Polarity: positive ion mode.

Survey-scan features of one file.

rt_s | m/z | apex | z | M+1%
1019 | 920.695 | 3.6e1 | - | -
1020 | 599.504 | 1.2e2 | - | -
1020 | 696.610 | 1.0e2 | - | -
1020 | 406.323 | 9.1e1 | - | -
1020 | 453.410 | 8.4e1 | - | -
1020 | 609.500 | 7.8e1 | - | -
1020 | 744.578 | 7.7e1 | - | -
1020 | 419.324 | 7.0e1 | - | -
1020 | 705.511 | 6.3e1 | - | -
1020 | 664.657 | 1.3e2 | - | -
1020 | 502.419 | 1.2e2 | - | -
1020 | 690.655 | 1.1e2 | - | -
1020 | 627.530 | 1.1e2 | - | -
1020 | 616.452 | 8.0e1 | - | -
1020 | 250.176 | 6.4e1 | - | -
1020 | 737.590 | 5.9e1 | - | -
1021 | 226.180 | 1.1e2 | - | -
1021 | 384.348 | 7.6e1 | - | -
1021 | 322.309 | 7.2e1 | - | -
1021 | 747.545 | 6.8e1 | - | -
1021 | 619.420 | 5.1e1 | - | -
1021 | 467.419 | 1.3e2 | - | -
1021 | 654.583 | 1.2e2 | - | -
1021 | 685.580 | 1.1e2 | - | -
1021 | 597.598 | 1.1e2 | - | -
1021 | 501.396 | 9.6e1 | - | -
1021 | 680.686 | 8.2e1 | - | -
1021 | 434.369 | 7.8e1 | - | -
1021 | 384.343 | 7.6e1 | - | -
1021 | 352.307 | 7.1e1 | - | -
1021 | 609.483 | 6.2e1 | - | -
1021 | 538.153 | 4.6e1 | - | -
1022 | 674.638 | 1.5e2 | - | -
1022 | 312.324 | 1.3e2 | - | -
1022 | 655.553 | 1.2e2 | - | -
1022 | 726.628 | 1.1e2 | - | -
1022 | 627.521 | 1.1e2 | - | -
1022 | 686.634 | 1.1e2 | - | -
1022 | 514.421 | 1.0e2 | - | -
1022 | 425.372 | 9.2e1 | - | -
1022 | 597.494 | 9.2e1 | - | -
1022 | 406.331 | 8.8e1 | - | -
1022 | 483.373 | 8.2e1 | - | -
1022 | 733.543 | 6.4e1 | - | -
1022 | 433.344 | 6.4e1 | - | -
1022 | 471.359 | 6.2e1 | - | -
1022 | 420.350 | 6.0e1 | - | -
1022 | 497.368 | 5.6e1 | - | -
1022 | 693.479 | 5.3e1 | - | -
1022 | 559.474 | 1.5e2 | - | -
1022 | 629.536 | 1.4e2 | - | -
1022 | 702.525 | 1.4e2 | - | -
1022 | 463.386 | 1.3e2 | - | -
1022 | 688.641 | 1.2e2 | - | -
1022 | 502.416 | 1.2e2 | - | -
1022 | 527.420 | 1.2e2 | - | -
1022 | 617.567 | 1.1e2 | - | -
1022 | 617.465 | 1.0e2 | - | -
1022 | 499.391 | 1.0e2 | - | -
1022 | 448.378 | 9.4e1 | - | -
1022 | 595.481 | 8.8e1 | - | -
1022 | 710.630 | 8.8e1 | - | -
1022 | 582.474 | 8.8e1 | - | -
1022 | 541.436 | 8.6e1 | - | -
1022 | 703.517 | 8.6e1 | 1 | 72
1022 | 395.336 | 8.1e1 | - | -
1022 | 500.400 | 8.0e1 | - | -
1022 | 689.526 | 7.8e1 | - | -
1022 | 828.662 | 3.7e1 | - | -
1023 | 658.498 | 1.4e2 | 1 | 66
1023 | 712.609 | 1.3e2 | - | -
1023 | 645.591 | 1.1e2 | - | -
1023 | 716.677 | 8.3e1 | - | -
1023 | 790.573 | 7.6e1 | - | -
1023 | 402.288 | 5.8e1 | - | -
1023 | 826.675 | 5.3e1 | - | -
1023 | 517.429 | 1.5e2 | - | -
1023 | 647.605 | 1.3e2 | - | -
1023 | 394.335 | 9.8e1 | - | -
1023 | 426.396 | 8.8e1 | - | -
1023 | 744.561 | 7.4e1 | - | -
1023 | 457.345 | 6.7e1 | - | -
1023 | 368.308 | 6.1e1 | - | -
1024 | 758.203 | 1.4e2 | - | -
1024 | 686.625 | 1.4e2 | - | -
1024 | 481.334 | 1.1e2 | - | -
1024 | 669.581 | 1.0e2 | - | -
1024 | 420.341 | 8.9e1 | - | -
1024 | 616.443 | 7.3e1 | - | -
1024 | 788.590 | 6.7e1 | - | -
1024 | 744.695 | 5.9e1 | - | -
1024 | 414.399 | 4.6e1 | - | -
1024 | 479.421 | 1.5e2 | - | -
1024 | 613.522 | 1.4e2 | - | -
1024 | 449.374 | 1.3e2 | - | -
1024 | 682.603 | 1.3e2 | - | -
1024 | 649.620 | 1.2e2 | - | -
1024 | 760.200 | 9.8e1 | - | -
1024 | 740.637 | 9.2e1 | - | -
1024 | 435.355 | 8.5e1 | - | -
1024 | 411.356 | 8.3e1 | - | -
1024 | 472.372 | 5.8e1 | - | -
1025 | 654.579 | 1.4e2 | - | -
1025 | 476.409 | 1.4e2 | - | -
1025 | 461.373 | 1.3e2 | - | -
1025 | 515.414 | 1.1e2 | - | -
1025 | 655.560 | 1.1e2 | - | -
1025 | 583.476 | 1.1e2 | - | -
1025 | 666.663 | 1.1e2 | - | -
1025 | 692.681 | 1.0e2 | - | -
1025 | 446.343 | 9.7e1 | - | -
1025 | 617.450 | 6.8e1 | - | -
1025 | 716.536 | 6.5e1 | - | -
1025 | 382.331 | 6.5e1 | - | -
1025 | 499.493 | 6.3e1 | - | -
1025 | 458.360 | 5.4e1 | - | -
1025 | 791.600 | 5.3e1 | - | -
1025 | 545.461 | 1.3e2 | - | -
1025 | 696.620 | 1.1e2 | - | -
1025 | 380.321 | 1.0e2 | - | -
1025 | 746.549 | 1.0e2 | - | -
1025 | 381.316 | 9.2e1 | - | -
1025 | 625.630 | 8.1e1 | - | -
1025 | 395.328 | 7.7e1 | - | -
1025 | 427.387 | 6.4e1 | - | -
1025 | 528.537 | 6.1e1 | - | -
1025 | 352.297 | 5.2e1 | - | -
1025 | 577.384 | 5.2e1 | - | -
1026 | 512.402 | 1.4e2 | - | -
1026 | 663.639 | 1.2e2 | - | -
1026 | 488.402 | 1.2e2 | - | -
1026 | 554.441 | 1.1e2 | - | -
1026 | 702.668 | 1.1e2 | - | -
1026 | 515.422 | 1.1e2 | - | -
1026 | 422.363 | 9.8e1 | - | -
1026 | 697.602 | 8.9e1 | - | -
1026 | 639.513 | 8.6e1 | - | -
1026 | 525.400 | 7.0e1 | - | -
1026 | 743.616 | 6.3e1 | - | -
1026 | 653.653 | 6.2e1 | - | -
1026 | 441.418 | 6.1e1 | - | -
1026 | 500.513 | 5.4e1 | - | -
1026 | 418.324 | 5.2e1 | - | -
1026 | 717.540 | 4.8e1 | - | -
1026 | 404.315 | 4.6e1 | - | -
1026 | 336.291 | 4.5e1 | - | -
1026 | 668.591 | 1.3e2 | - | -
1026 | 447.356 | 1.2e2 | - | -
1026 | 540.428 | 1.1e2 | - | -
1026 | 759.205 | 1.0e2 | - | -
1026 | 489.333 | 8.9e1 | - | -
1026 | 460.377 | 8.0e1 | - | -
1026 | 533.354 | 7.7e1 | - | -
1026 | 313.233 | 6.9e1 | - | -
1026 | 514.514 | 6.8e1 | - | -
1026 | 732.693 | 6.6e1 | - | -
1026 | 500.503 | 5.7e1 | - | -
1026 | 413.275 | 4.9e1 | - | -
1026 | 103.958 | 4.7e1 | - | -
1026 | 761.205 | 4.4e1 | - | -
1027 | 623.608 | 1.5e2 | - | -
1027 | 516.440 | 1.3e2 | - | -
1027 | 498.493 | 1.3e2 | - | -
1027 | 448.380 | 1.2e2 | - | -
1027 | 379.299 | 1.2e2 | - | -
1027 | 483.448 | 1.1e2 | - | -
1027 | 555.554 | 1.1e2 | - | -
1027 | 744.571 | 8.9e1 | - | -
1027 | 417.308 | 8.1e1 | - | -
1027 | 639.645 | 7.9e1 | - | -
1027 | 500.407 | 7.9e1 | - | -
1027 | 556.575 | 7.1e1 | - | -
1027 | 689.656 | 7.0e1 | - | -
1027 | 367.308 | 6.6e1 | - | -
1027 | 533.472 | 1.5e2 | - | -
1027 | 481.432 | 1.4e2 | - | -
1027 | 568.460 | 1.1e2 | - | -
1027 | 527.526 | 9.5e1 | - | -
1027 | 653.537 | 9.0e1 | - | -
1027 | 688.524 | 8.9e1 | - | -
1027 | 383.327 | 8.1e1 | - | -
1027 | 724.647 | 7.7e1 | - | -
1027 | 403.298 | 7.4e1 | - | -
1027 | 539.419 | 6.1e1 | - | -
1027 | 703.668 | 5.6e1 | - | -
1027 | 667.672 | 5.4e1 | - | -
1027 | 413.269 | 5.1e1 | - | -
1027 | 442.341 | 4.8e1 | - | -
1028 | 511.489 | 1.4e2 | - | -
1028 | 487.376 | 1.4e2 | - | -
1028 | 423.352 | 1.2e2 | - | -
1028 | 437.374 | 1.2e2 | - | -
1028 | 407.330 | 9.5e1 | - | -
1028 | 102.090 | 7.4e1 | - | -
1028 | 584.592 | 7.1e1 | - | -
1028 | 471.366 | 7.1e1 | - | -
1028 | 542.552 | 6.9e1 | - | -
1028 | 495.453 | 1.5e2 | - | -
1028 | 647.600 | 1.5e2 | - | -
1028 | 690.657 | 1.5e2 | - | -
